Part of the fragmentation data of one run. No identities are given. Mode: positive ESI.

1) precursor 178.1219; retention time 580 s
# Product m/z,Relative intensity
91.0553,5
119.0489,11
128.9510,7
135.9221,7
135.9894,5
141.9828,6
153.9349,5
155.9689,7
171.9423,4
178.1203,100

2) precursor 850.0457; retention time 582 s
# Product m/z,Relative intensity
79.0560,4
95.0833,7
153.8807,4
171.1194,6
175.1517,6
195.0991,5
227.9288,4
299.9248,5
311.2369,9
312.2460,4
341.1255,4
354.0867,5
385.2757,100
386.2799,16
516.8284,4
519.7176,4
543.9726,6
563.9579,8
590.5372,6
635.9711,4
640.4333,4
655.9752,5
675.9747,7
684.6398,4
808.0016,70
809.0099,7
831.5058,7
832.5460,4
847.5638,5
847.5981,5
847.6349,4
848.5200,5
850.0482,25

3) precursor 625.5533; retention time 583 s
# Product m/z,Relative intensity
81.0688,12
115.0821,40
117.0351,17
121.1029,12
127.0772,10
149.0483,12
167.9393,12
189.0736,10
204.0642,15
205.1124,17
211.0345,13
221.2232,14
227.9849,11
261.1180,12
272.9386,11
281.0438,10
287.9518,17
290.9265,13
299.2566,13
318.2202,15
349.9713,11
365.3227,23
366.2979,19
366.3211,13
372.9733,13
381.3548,11
383.3241,31
383.3449,35
393.7439,12
604.5316,15
622.0337,73
622.9302,11
623.0438,20
623.2889,10
624.0316,31
625.5522,100

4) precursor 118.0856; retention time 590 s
# Product m/z,Relative intensity
76.9321,5
118.0848,100

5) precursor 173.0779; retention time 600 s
# Product m/z,Relative intensity
87.0406,15
125.9598,7
131.9449,4
149.9600,8
155.9694,9
173.0793,100

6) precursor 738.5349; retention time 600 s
# Product m/z,Relative intensity
117.0683,8
126.0229,61
149.1352,11
151.1100,8
165.1259,8
176.9831,15
184.0722,56
184.1167,8
191.0717,10
199.1624,8
211.0428,9
227.1809,8
245.1010,12
304.2614,21
306.2744,21
319.2379,8
337.2507,24
338.2498,13
349.2504,8
355.2608,17
357.2664,12
361.1810,10
462.2728,19
463.2614,13
480.2773,100
481.2812,13
482.2944,8
486.0280,10
498.2959,18
499.3103,22
552.5205,15
577.6010,9
598.5361,8
620.5330,9
674.6631,8
735.4862,14

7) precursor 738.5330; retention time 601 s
# Product m/z,Relative intensity
89.0593,10
104.1111,16
126.0212,73
137.0992,18
159.1138,24
161.1345,13
177.1281,13
184.0734,100
189.1223,11
191.1447,12
209.1247,10
213.1396,11
225.1628,12
241.1604,16
247.1571,11
281.1897,10
283.2851,10
295.2038,12
300.1251,11
306.2792,29
308.3182,10
314.1405,10
319.2405,12
320.2445,16
337.2522,44
338.2515,17
355.2674,24
367.7232,11
462.2670,43
480.2787,97
481.2771,29
498.2125,10
498.2956,30
499.2952,14
552.5255,12
713.4883,10

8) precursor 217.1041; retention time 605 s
# Product m/z,Relative intensity
125.0717,8
133.0975,9
133.9286,4
153.9390,17
177.0038,7
188.0224,11
217.1061,100

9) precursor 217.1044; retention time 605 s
# Product m/z,Relative intensity
86.0960,9
131.0871,9
133.9273,4
135.9252,14
151.9394,11
174.9629,9
217.1056,100

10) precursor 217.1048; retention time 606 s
# Product m/z,Relative intensity
130.9958,9
132.9292,9
135.9298,7
151.9403,18
153.9357,13
169.9558,10
176.9504,16
197.9890,7
198.1816,6
217.1029,100

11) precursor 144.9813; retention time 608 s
# Product m/z,Relative intensity
116.9669,12
121.9651,100
144.9833,87

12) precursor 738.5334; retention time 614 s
# Product m/z,Relative intensity
85.0616,5
126.0192,44
143.0847,4
159.1156,8
169.0991,6
184.0728,22
185.1325,6
198.1346,6
199.1490,6
208.0680,5
211.1512,5
242.1967,5
306.2798,10
307.2797,4
337.2549,26
338.2604,6
355.2659,23
356.0364,5
462.2683,38
463.2727,15
480.2755,100
481.2822,43
482.2793,8
483.2760,5
498.2851,51
499.2906,5
500.2861,5
735.4345,9
735.4722,7
735.5687,5
736.6000,5

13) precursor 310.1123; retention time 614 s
# Product m/z,Relative intensity
82.9477,6
97.0634,7
109.0976,5
124.9955,7
142.9476,6
208.0405,4
215.0580,5
249.9143,5
251.1531,5
254.8645,4
256.0786,4
270.2785,100
274.0932,21
289.2981,5
292.1045,4
293.1173,5

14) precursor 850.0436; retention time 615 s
# Product m/z,Relative intensity
95.0142,7
95.0841,6
129.0597,7
134.1028,5
147.0786,5
154.9968,7
165.0884,6
175.9897,7
178.1660,5
186.0745,5
192.0501,9
207.1354,6
211.0608,6
247.9342,5
263.2520,5
270.9362,6
281.0409,6
285.2488,7
293.3091,5
344.9497,6
385.2701,54
386.2780,17
522.8531,5
565.5536,6
586.5158,7
628.2581,7
675.9865,9
794.7349,7
808.0012,100
808.3607,5
809.0017,13
810.5083,5
831.5092,9
832.5534,6
833.4390,5
850.0386,31

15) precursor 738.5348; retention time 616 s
# Product m/z,Relative intensity
126.0202,30
177.1313,6
184.0744,22
286.7045,5
304.2645,8
306.2794,9
320.2398,5
337.2513,13
355.2627,14
462.2664,29
463.2664,6
480.2787,100
481.2747,24
482.2736,12
498.2872,33
499.2936,10
500.2779,4
735.4434,7
735.5016,6

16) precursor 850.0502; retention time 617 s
# Product m/z,Relative intensity
129.0421,7
155.0066,7
173.1276,7
185.1261,7
188.0340,6
199.1491,7
223.9984,7
227.1783,6
229.0479,7
236.9404,7
245.9346,7
257.9737,11
292.2950,12
293.2269,10
309.9852,8
326.1017,7
337.2814,8
351.9138,7
358.9526,7
385.2743,67
386.2683,13
431.9453,10
451.9501,9
462.0012,12
543.9676,7
544.1799,9
563.9651,14
577.3367,9
651.3522,8
660.8161,8
791.1633,7
808.0001,100
809.0015,48
831.4926,10
832.5059,7
850.0447,35

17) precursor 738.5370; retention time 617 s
# Product m/z,Relative intensity
126.0226,28
127.0279,7
159.1173,10
161.1360,8
173.1299,5
176.1149,5
184.0731,48
185.1386,6
187.1513,5
211.1479,6
239.1830,6
241.1586,7
288.1254,5
304.2668,12
305.2620,6
306.2804,27
307.2847,5
313.2737,8
319.2457,4
338.2577,8
339.2625,6
355.2588,14
356.2618,7
397.1875,4
462.2654,40
463.2720,6
464.2869,10
480.2748,100
481.2815,44
482.2756,14
498.2954,49
499.2914,24
552.5283,11
553.5286,6
735.4944,5
735.5609,7

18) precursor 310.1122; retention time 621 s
# Product m/z,Relative intensity
83.0856,8
121.0305,7
138.0573,7
140.9017,5
167.0274,5
167.0709,7
175.1082,11
182.0467,10
185.8864,8
197.0450,8
251.0781,5
263.2334,13
265.0728,9
270.2787,100
271.2810,11
274.0951,7
292.8951,4
294.9187,9
310.1078,10

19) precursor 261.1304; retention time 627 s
# Product m/z,Relative intensity
142.8963,8
178.1220,5
189.0966,10
190.8729,6
206.1110,7
206.9392,11
212.8907,12
242.0664,7
244.8596,14
256.8934,14
261.1335,100

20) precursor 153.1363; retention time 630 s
# Product m/z,Relative intensity
81.4025,13
103.9602,5
141.9618,14
151.5486,12
153.1379,100

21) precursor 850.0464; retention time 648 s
# Product m/z,Relative intensity
74.9720,4
174.9083,7
175.9894,5
176.9920,5
194.9306,4
251.1699,6
299.9249,6
306.2036,5
359.1898,6
359.9922,6
371.7758,5
385.2684,13
386.2762,6
420.1801,6
431.9511,5
432.9545,5
471.9636,7
482.9935,5
563.9580,10
660.3199,7
666.6276,5
675.9931,9
684.6282,7
693.4311,8
695.5845,5
695.6965,5
736.0005,5
787.9916,8
797.8880,5
807.9195,5
808.0011,100
809.0012,16
809.5054,6
845.9943,6
846.6357,9
850.0372,28

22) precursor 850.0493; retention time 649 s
# Product m/z,Relative intensity
87.0359,4
195.0016,6
223.1513,4
269.0308,5
270.7006,5
283.9775,5
293.2277,5
310.3101,4
351.3172,4
385.2629,9
414.2758,5
422.1441,5
447.2226,4
523.9603,5
534.3095,4
543.9626,6
563.9648,5
588.5280,4
664.6385,5
675.9824,7
683.6516,7
684.6215,9
684.6651,6
685.7047,5
693.9995,4
807.8524,6
807.9996,100
809.0084,13
823.1323,4
846.7744,5
847.5670,5
847.6108,7
848.4952,5
850.0490,42

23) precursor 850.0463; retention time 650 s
# Product m/z,Relative intensity
137.1033,7
140.9618,6
155.0110,18
161.1304,7
163.1461,7
203.1250,6
206.8289,9
213.1604,9
262.2580,7
263.2546,12
280.2276,7
283.0238,21
299.2505,14
314.3146,9
325.1642,11
373.3609,8
385.2716,25
431.9590,7
444.6966,10
458.1717,9
460.3096,8
474.1575,7
500.1395,7
507.2900,8
563.9199,8
585.5310,7
684.6346,14
741.3674,9
769.5066,7
770.0360,7
807.5358,8
808.0015,100
809.0060,12
832.5383,8
846.6917,8
850.0448,28

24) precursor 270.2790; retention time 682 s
# Product m/z,Relative intensity
83.0845,8
123.0791,10
227.2502,5
251.1969,8
257.1283,9
270.2759,100

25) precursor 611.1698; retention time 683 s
# Product m/z,Relative intensity
81.0322,8
89.0490,10
149.0476,10
167.0526,8
208.0386,9
223.0625,32
223.1544,9
225.0424,28
227.0190,9
239.0994,8
266.9989,10
267.1594,9
268.9778,9
281.0542,10
285.0069,34
287.0073,9
288.1890,10
297.0761,11
299.0571,26
301.0650,10
316.2075,8
355.0638,16
356.0724,17
357.0435,8
359.0259,11
371.0998,78
372.0974,19
373.1008,9
413.2903,9
423.3514,9
429.0870,17
553.2755,11
599.3246,9
608.9142,8
609.3370,100
609.4003,22

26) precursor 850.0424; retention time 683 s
# Product m/z,Relative intensity
105.0697,5
163.1443,6
167.9403,6
184.0716,7
209.1066,6
236.9552,6
237.9574,6
245.9455,11
280.3124,10
283.0157,10
292.8680,5
293.2351,6
306.2914,7
310.3086,5
319.9400,6
344.8615,7
386.2732,8
387.3041,16
388.9844,5
412.2544,5
422.1683,7
425.8460,7
476.7606,6
492.1399,6
507.2611,5
598.4535,5
656.0074,7
669.2679,5
675.9723,16
688.5472,5
695.6125,6
794.9883,7
808.0009,100
809.0118,19
830.0689,5
850.0451,36

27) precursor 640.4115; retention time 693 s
# Product m/z,Relative intensity
81.0332,4
87.0426,9
98.9832,4
174.0558,4
200.1217,9
203.1310,8
216.1391,5
233.1646,4
252.1391,4
261.1569,4
282.2793,5
287.1909,5
294.3020,4
297.1721,6
337.2561,4
359.2057,4
375.3076,5
386.2871,6
414.0347,5
447.4492,5
470.8097,6
534.2601,5
623.9225,4
629.5743,5
634.1072,4
635.2379,4
637.4891,7
637.9247,20
638.3892,4
638.4346,28
638.8201,8
640.4055,100

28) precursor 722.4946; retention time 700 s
# Product m/z,Relative intensity
165.0941,4
184.0709,15
251.0595,4
327.0753,7
383.1410,7
439.2072,10
440.2133,10
495.2658,31
496.2665,5
551.3362,16
552.3315,9
578.5266,8
607.3926,24
608.3939,14
663.4465,29
664.4539,30
685.4355,100
686.4369,12
719.5445,9
719.5869,6

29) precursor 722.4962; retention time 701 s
# Product m/z,Relative intensity
184.0726,25
308.2936,5
327.0710,8
328.0822,5
383.1399,10
439.1987,25
440.2072,6
495.2669,33
496.2739,14
497.2712,4
551.3245,25
552.3228,5
578.5151,9
579.5305,4
607.3894,25
608.3992,20
609.4047,4
610.4016,5
663.3770,5
663.4560,48
664.4622,22
665.4673,4
685.4361,100
686.4429,25
703.4337,4
719.5579,12

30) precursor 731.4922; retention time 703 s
# Product m/z,Relative intensity
124.9986,5
184.0739,100
185.0718,7
589.5215,5
663.4455,9
686.4413,25
687.4406,37
688.4407,12
728.5613,4
729.5451,4
731.4849,16

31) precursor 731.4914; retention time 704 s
# Product m/z,Relative intensity
85.1018,5
121.1019,4
159.1360,4
184.0726,100
185.0750,6
313.2730,5
495.2624,7
496.3368,4
663.4501,5
664.4633,4
686.3392,4
686.4356,32
687.4383,62
688.4360,11
728.5381,5
728.5791,5
731.4921,16

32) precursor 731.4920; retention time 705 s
# Product m/z,Relative intensity
81.0721,6
117.0903,10
118.0918,4
124.9966,9
160.0940,4
167.0123,5
184.0735,100
306.2643,5
313.2756,4
339.2906,10
394.7348,5
397.2275,4
495.2660,4
496.2737,5
577.5177,6
589.5232,6
591.5474,5
607.3865,6
632.4017,4
663.4550,9
670.4224,5
683.4413,5
686.4395,50
687.4440,46
688.4307,8
731.4960,26

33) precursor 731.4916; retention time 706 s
# Product m/z,Relative intensity
184.0724,100
186.0779,5
189.0779,5
364.2870,5
495.2715,6
551.3191,4
588.5373,5
589.5189,5
589.5542,4
591.5358,7
607.3796,4
663.4557,8
686.3766,6
686.4385,37
687.4426,43
688.4503,15
689.4446,4
728.6065,5
729.5129,5
731.4904,21

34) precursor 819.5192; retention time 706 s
# Product m/z,Relative intensity
123.0817,10
123.1154,7
130.8692,4
156.1392,4
157.1415,5
167.1336,5
184.0741,46
204.0847,8
244.1803,5
305.0477,5
323.6658,5
337.2713,100
338.2775,23
339.2808,10
340.3245,5
364.1141,4
382.2223,4
385.2702,62
386.2784,19
408.2969,5
410.2923,5
432.2201,5
464.3207,4
483.7871,4
499.2847,4
505.2422,5
518.8398,6
564.5397,7
648.4152,7
648.5211,5
677.5286,5
685.4174,4
801.2864,5
816.5863,15
817.5677,6
817.8967,5

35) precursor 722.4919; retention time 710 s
# Product m/z,Relative intensity
184.0718,5
251.0453,4
327.0785,5
383.1428,13
439.2045,18
440.2075,4
495.2676,26
496.2722,8
551.3266,24
552.3314,13
577.5199,8
578.5233,7
607.3890,27
608.3929,12
663.4518,96
664.4565,40
665.4611,8
685.4366,100
686.4378,25
719.5685,5
720.5898,4

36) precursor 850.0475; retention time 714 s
# Product m/z,Relative intensity
88.0498,12
117.0864,18
183.1639,10
184.0753,16
185.0369,12
190.1105,10
194.1179,10
208.9337,9
237.9806,10
253.1883,9
283.0156,12
307.2774,10
309.8330,9
319.1766,9
386.2917,9
411.9453,11
419.2135,14
453.3895,14
484.3668,11
497.6983,9
507.2589,15
512.3391,13
642.2443,10
675.9846,10
677.0020,10
685.4192,13
685.4555,20
805.5293,10
807.9322,9
808.0067,100
808.2094,9
808.9891,17
832.2731,12
846.5173,10
847.6717,17
850.0466,47

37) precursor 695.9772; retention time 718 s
# Product m/z,Relative intensity
87.0433,61
200.1229,6
204.1268,6
258.1591,6
259.1653,6
261.1872,9
282.2779,14
287.1912,9
313.2723,12
423.3796,7
439.1823,6
533.3322,8
551.4954,17
622.9194,6
637.9482,6
649.1212,7
651.4073,6
663.4570,9
664.4424,6
692.4796,7
692.5074,8
692.5473,11
693.3098,7
693.5081,16
693.6122,15
693.6595,6
693.9995,25
694.3939,7
695.9741,100

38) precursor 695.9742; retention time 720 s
# Product m/z,Relative intensity
87.0438,100
99.0828,9
202.0909,9
203.1235,16
282.2833,13
287.1925,12
313.2775,12
314.2765,10
326.8720,11
330.2803,8
487.0619,8
496.2666,8
502.7310,10
505.3414,9
506.4237,10
526.7264,8
551.5026,23
552.5214,21
604.4730,8
647.3685,8
649.4140,13
675.9388,8
677.6050,9
692.6788,8
693.0504,8
693.5066,32
693.5673,11
693.6171,36
693.9986,23
695.9723,80

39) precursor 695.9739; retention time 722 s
# Product m/z,Relative intensity
87.0432,62
215.1578,9
229.1525,12
240.1027,12
282.2756,18
290.0592,9
313.2776,22
337.2230,10
337.2772,9
389.2064,9
399.2546,11
496.3246,10
551.3297,18
551.5031,22
552.5180,11
559.3585,9
608.4025,10
635.4463,13
675.6108,14
675.9625,20
676.4576,12
692.5023,12
693.5007,50
693.6195,24
694.0100,32
695.9711,100

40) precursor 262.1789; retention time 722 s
# Product m/z,Relative intensity
124.0885,5
146.0750,8
147.1122,7
164.1022,7
194.8496,6
203.0412,10
238.8735,5
262.1766,100

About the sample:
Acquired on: maXis
Study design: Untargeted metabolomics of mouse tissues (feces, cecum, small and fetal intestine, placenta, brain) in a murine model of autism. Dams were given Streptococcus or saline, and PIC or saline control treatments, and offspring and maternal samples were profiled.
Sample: run type: blank
Dataset: CalTech murine model autism study
Keywords: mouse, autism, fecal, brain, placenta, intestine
